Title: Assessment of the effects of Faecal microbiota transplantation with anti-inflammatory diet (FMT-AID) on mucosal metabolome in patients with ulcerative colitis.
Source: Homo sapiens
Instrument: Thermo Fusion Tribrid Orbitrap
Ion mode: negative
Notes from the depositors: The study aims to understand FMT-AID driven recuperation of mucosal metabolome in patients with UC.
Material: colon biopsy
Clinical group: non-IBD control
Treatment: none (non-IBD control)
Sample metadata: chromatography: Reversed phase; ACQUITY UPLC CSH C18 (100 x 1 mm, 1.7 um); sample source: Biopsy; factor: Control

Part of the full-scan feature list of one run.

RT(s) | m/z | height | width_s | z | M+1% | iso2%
706 | 574.4980 | 1.4e4 | 12 | - | - | -
706 | 722.5136 | 1.3e4 | 23 | - | - | -
706 | 383.1756 | 1.3e4 | 7 | - | - | -
706 | 506.3254 | 1.3e4 | 18 | - | - | -
706 | 370.2787 | 1.1e4 | 25 | - | - | -
706 | 325.1482 | 1.1e4 | 41 | - | - | -
706 | 749.5831 | 8.8e3 | 25 | - | - | -
708 | 592.2573 | 6.4e4 | 20 | 1 | 26 | -
708 | 253.2174 | 6.0e4 | 20 | 1 | 20 | -
708 | 341.1794 | 4.9e4 | 46 | - | - | -
708 | 412.1924 | 3.5e4 | 12 | - | - | -
708 | 327.1638 | 2.7e4 | 37 | - | - | -
708 | 548.2975 | 2.6e4 | 20 | - | - | -
708 | 620.3547 | 2.3e4 | 23 | - | - | -
708 | 598.2742 | 2.2e4 | 25 | - | - | -
708 | 660.2447 | 1.6e4 | 18 | - | - | -
708 | 180.0158 | 1.3e4 | 41 | - | - | -
708 | 415.2621 | 1.2e4 | 7 | - | - | -
708 | 397.2266 | 1.2e4 | 44 | - | - | -
708 | 321.2109 | 9.7e3 | 39 | - | - | -
708 | 459.2146 | 9.2e3 | 18 | - | - | -
710 | 173.5380 | 6.0e4 | 12 | - | - | -
710 | 401.2910 | 3.8e4 | 11 | - | - | -
710 | 132.9483 | 2.3e4 | 43 | - | - | -
710 | 328.1623 | 1.3e4 | 36 | - | - | -
710 | 260.0317 | 1.2e4 | 28 | - | - | -
710 | 403.1435 | 1.1e4 | 9 | - | - | -
711 | 391.2622 | 1.0e5 | 12 | 1 | 18 | 29
711 | 102.9333 | 3.2e4 | 34 | - | - | -
711 | 550.3158 | 1.1e4 | 27 | - | - | -
713 | 146.9232 | 9.4e4 | 18 | - | - | -
713 | 571.2891 | 8.7e4 | 34 | 1 | 29 | -
713 | 173.5395 | 3.3e4 | 9 | - | - | -
713 | 302.6336 | 2.2e4 | 27 | - | - | -
713 | 353.1795 | 1.5e4 | 44 | - | - | -
713 | 289.1481 | 1.3e4 | 39 | - | - | -
713 | 104.9288 | 1.3e4 | 44 | - | - | -
713 | 327.2332 | 1.0e4 | 11 | - | - | -
715 | 259.0283 | 1.1e5 | 32 | - | - | -
715 | 597.3050 | 6.3e4 | 34 | 1 | 32 | -
715 | 600.3239 | 5.4e4 | 30 | - | - | -
715 | 498.2896 | 4.2e4 | 34 | 1 | 33 | -
715 | 379.1562 | 3.7e4 | 27 | - | - | -
715 | 532.3026 | 3.7e4 | 14 | - | - | -
715 | 407.1877 | 3.2e4 | 25 | - | - | -
715 | 595.2893 | 3.1e4 | 32 | 1 | 35 | -
715 | 518.2865 | 2.3e4 | 18 | - | - | -
715 | 542.3384 | 2.0e4 | 20 | - | - | -
715 | 100.9221 | 1.9e4 | 37 | - | - | -
715 | 115.9228 | 1.9e4 | 34 | - | - | -
715 | 115.9065 | 1.8e4 | 37 | - | - | -
715 | 130.9277 | 1.7e4 | 43 | - | - | -
715 | 393.2410 | 1.6e4 | 34 | - | - | -
715 | 471.2424 | 1.5e4 | 32 | - | - | -
715 | 155.0016 | 1.5e4 | 60 | - | - | -
715 | 333.1355 | 1.4e4 | 20 | - | - | -
715 | 622.4093 | 1.4e4 | 11 | - | - | -
715 | 229.0541 | 1.2e4 | 39 | - | - | -
715 | 455.1427 | 1.1e4 | 16 | - | - | -
715 | 117.9361 | 1.1e4 | 18 | - | - | -
715 | 441.1268 | 1.0e4 | 14 | - | - | -
715 | 196.9219 | 9.6e3 | 23 | - | - | -
717 | 98.9390 | 1.3e5 | 43 | - | - | -
717 | 117.9189 | 7.1e4 | 46 | - | - | -
717 | 194.9243 | 6.7e4 | 41 | - | - | -
717 | 133.9234 | 5.2e4 | 50 | - | - | -
717 | 230.9970 | 4.7e4 | 39 | - | - | -
717 | 393.1719 | 4.6e4 | 21 | - | - | -
717 | 322.8869 | 4.4e4 | 34 | - | - | -
717 | 512.2690 | 3.8e4 | 25 | - | - | -
717 | 148.9187 | 3.7e4 | 44 | - | - | -
717 | 365.1405 | 2.2e4 | 25 | - | - | -
717 | 419.2400 | 1.9e4 | 16 | - | - | -
717 | 148.9389 | 1.7e4 | 48 | - | - | -
717 | 174.9604 | 1.4e4 | 27 | - | - | -
717 | 510.2535 | 1.4e4 | 39 | - | - | -
717 | 434.8720 | 1.2e4 | 23 | - | - | -
717 | 288.9366 | 1.1e4 | 34 | - | - | -
717 | 453.2316 | 1.0e4 | 48 | - | - | -
719 | 113.9261 | 1.3e5 | 46 | - | - | -
719 | 514.2852 | 5.8e4 | 27 | 1 | 34 | -
719 | 266.9102 | 5.6e4 | 12 | - | - | -
719 | 200.9196 | 5.0e4 | 14 | - | - | -
719 | 190.8908 | 3.5e4 | 14 | - | - | -
719 | 110.9428 | 3.3e4 | 12 | - | - | -
719 | 564.3311 | 2.9e4 | 12 | - | - | -
719 | 144.9039 | 2.9e4 | 11 | - | - | -
719 | 194.9058 | 2.8e4 | 14 | - | - | -
719 | 390.8744 | 2.5e4 | 32 | - | - | -
719 | 160.9768 | 2.4e4 | 52 | - | - | -
719 | 146.9009 | 2.3e4 | 11 | - | - | -
719 | 115.9234 | 2.3e4 | 14 | - | - | -
719 | 262.9119 | 1.8e4 | 44 | - | - | -
719 | 100.9448 | 1.8e4 | 43 | - | - | -
719 | 130.9608 | 1.8e4 | 41 | - | - | -
719 | 324.8825 | 1.8e4 | 37 | - | - | -
719 | 172.9579 | 1.5e4 | 30 | - | - | -
719 | 336.8946 | 1.4e4 | 7 | - | - | -
719 | 552.3319 | 1.2e4 | 28 | - | - | -
719 | 218.9725 | 1.1e4 | 16 | - | - | -
719 | 396.8682 | 1.1e4 | 7 | - | - | -
719 | 392.8700 | 1.1e4 | 20 | - | - | -
719 | 83.9307 | 1.0e4 | 30 | - | - | -
719 | 174.9819 | 9.8e3 | 55 | - | - | -
719 | 379.1222 | 9.8e3 | 14 | - | - | -
719 | 528.2636 | 9.1e3 | 14 | - | - | -
719 | 197.0092 | 8.9e3 | 18 | - | - | -
720 | 198.9227 | 9.4e4 | 12 | - | - | -
720 | 180.8620 | 8.7e4 | 12 | - | - | -
720 | 154.9327 | 7.6e4 | 12 | - | - | -
720 | 178.8650 | 7.2e4 | 14 | - | - | -
720 | 134.8751 | 5.2e4 | 12 | - | - | -
720 | 188.8938 | 4.7e4 | 11 | - | - | -
720 | 156.9296 | 4.3e4 | 14 | - | - | -
720 | 367.1586 | 3.9e4 | 30 | - | - | -
720 | 202.9184 | 3.5e4 | 12 | - | - | -
720 | 182.8590 | 3.3e4 | 14 | - | - | -
720 | 158.9284 | 3.1e4 | 12 | - | - | -
720 | 268.9071 | 2.8e4 | 12 | - | - | -
720 | 334.8977 | 2.4e4 | 12 | - | - | -
720 | 328.8808 | 2.4e4 | 14 | - | - | -
720 | 138.8691 | 2.4e4 | 11 | - | - | -
720 | 594.3782 | 2.2e4 | 12 | - | - | -
720 | 258.8784 | 2.0e4 | 9 | - | - | -
720 | 256.8814 | 1.9e4 | 11 | - | - | -
720 | 112.9398 | 1.8e4 | 12 | - | - | -
720 | 270.9060 | 1.8e4 | 11 | - | - | -
720 | 192.8898 | 1.6e4 | 9 | - | - | -
720 | 402.8851 | 1.4e4 | 9 | - | - | -
720 | 330.8776 | 1.4e4 | 11 | - | - | -
720 | 134.9217 | 1.4e4 | 48 | - | - | -
720 | 159.9468 | 1.4e4 | 25 | - | - | -
720 | 156.9964 | 1.4e4 | 48 | - | - | -
720 | 114.9386 | 1.3e4 | 9 | - | - | -
720 | 500.2783 | 1.2e4 | 7 | - | - | -
722 | 170.8332 | 1.2e5 | 32 | - | - | -
722 | 168.8362 | 8.5e4 | 27 | - | - | -
722 | 102.9318 | 7.4e4 | 48 | - | - | -
722 | 172.8302 | 6.1e4 | 41 | - | - | -
722 | 136.8720 | 5.4e4 | 14 | - | - | -
722 | 328.9039 | 3.8e4 | 34 | - | - | -
722 | 174.8290 | 3.0e4 | 20 | - | - | -
722 | 172.8320 | 2.2e4 | 21 | - | - | -
722 | 100.9259 | 2.2e4 | 50 | - | - | -
722 | 182.8608 | 2.1e4 | 12 | - | - | -
722 | 138.8708 | 2.0e4 | 11 | - | - | -
722 | 136.8944 | 1.7e4 | 28 | - | - | -
722 | 184.8579 | 1.7e4 | 11 | - | - | -
722 | 311.9346 | 1.1e4 | 60 | - | - | -
722 | 278.8749 | 1.0e4 | 9 | - | - | -
722 | 295.6092 | 9.7e3 | 16 | - | - | -
722 | 257.9191 | 9.1e3 | 62 | - | - | -
724 | 154.9740 | 6.0e4 | 32 | - | - | -
724 | 260.9164 | 5.6e4 | 39 | - | - | -
724 | 316.1351 | 1.7e4 | 23 | - | - | -
724 | 245.5648 | 1.6e4 | 28 | - | - | -
724 | 248.0725 | 1.3e4 | 16 | - | - | -
724 | 314.0554 | 1.1e4 | 39 | - | - | -
724 | 414.8900 | 1.0e4 | 16 | - | - | -
724 | 570.8472 | 1.0e4 | 28 | - | - | -
724 | 526.8491 | 9.8e3 | 18 | - | - | -
726 | 315.1273 | 3.2e4 | 23 | - | - | -
726 | 166.9941 | 3.1e4 | 25 | - | - | -
726 | 287.6119 | 2.8e4 | 23 | - | - | -
726 | 224.0619 | 2.4e4 | 23 | - | - | -
726 | 259.9339 | 2.3e4 | 43 | - | - | -
726 | 458.8617 | 2.0e4 | 27 | - | - | -
726 | 130.9410 | 1.9e4 | 27 | - | - | -
726 | 240.0751 | 1.7e4 | 23 | - | - | -
726 | 126.9791 | 1.3e4 | 28 | - | - | -
726 | 116.9140 | 1.2e4 | 36 | - | - | -
726 | 254.0725 | 1.2e4 | 21 | - | - | -
726 | 174.9299 | 1.2e4 | 23 | - | - | -
726 | 68.9955 | 1.1e4 | 94 | - | - | -
727 | 246.0751 | 7.2e4 | 23 | 2 | 22 | -
727 | 231.0516 | 5.6e4 | 25 | 2 | 31 | -
727 | 260.9023 | 3.7e4 | 43 | - | - | -
727 | 185.0383 | 3.6e4 | 27 | - | - | -
727 | 238.0776 | 2.5e4 | 23 | - | - | -
727 | 330.8993 | 1.5e4 | 28 | - | - | -
727 | 216.9766 | 1.5e4 | 18 | - | - | -
727 | 262.0700 | 1.4e4 | 23 | - | - | -
727 | 323.1248 | 1.4e4 | 18 | - | - | -
727 | 115.9235 | 1.3e4 | 20 | - | - | -
727 | 233.0671 | 1.1e4 | 27 | - | - | -
727 | 243.8900 | 9.1e3 | 34 | - | - | -
729 | 378.9185 | 1.2e5 | 37 | 1 | 8 | -
729 | 372.9016 | 8.1e4 | 43 | - | - | -
729 | 198.9316 | 4.8e4 | 37 | - | - | -
729 | 244.9716 | 4.6e4 | 23 | - | - | -
729 | 270.9709 | 3.1e4 | 21 | - | - | -
729 | 233.0573 | 2.4e4 | 28 | - | - | -
729 | 294.9538 | 2.0e4 | 27 | - | - | -
729 | 204.9566 | 1.9e4 | 39 | - | - | -
729 | 328.8896 | 1.9e4 | 34 | - | - | -
729 | 142.9289 | 1.7e4 | 73 | - | - | -
729 | 182.9000 | 1.4e4 | 59 | - | - | -
729 | 266.0532 | 1.3e4 | 18 | - | - | -
729 | 246.0625 | 1.1e4 | 20 | - | - | -
729 | 430.8602 | 1.1e4 | 43 | - | - | -
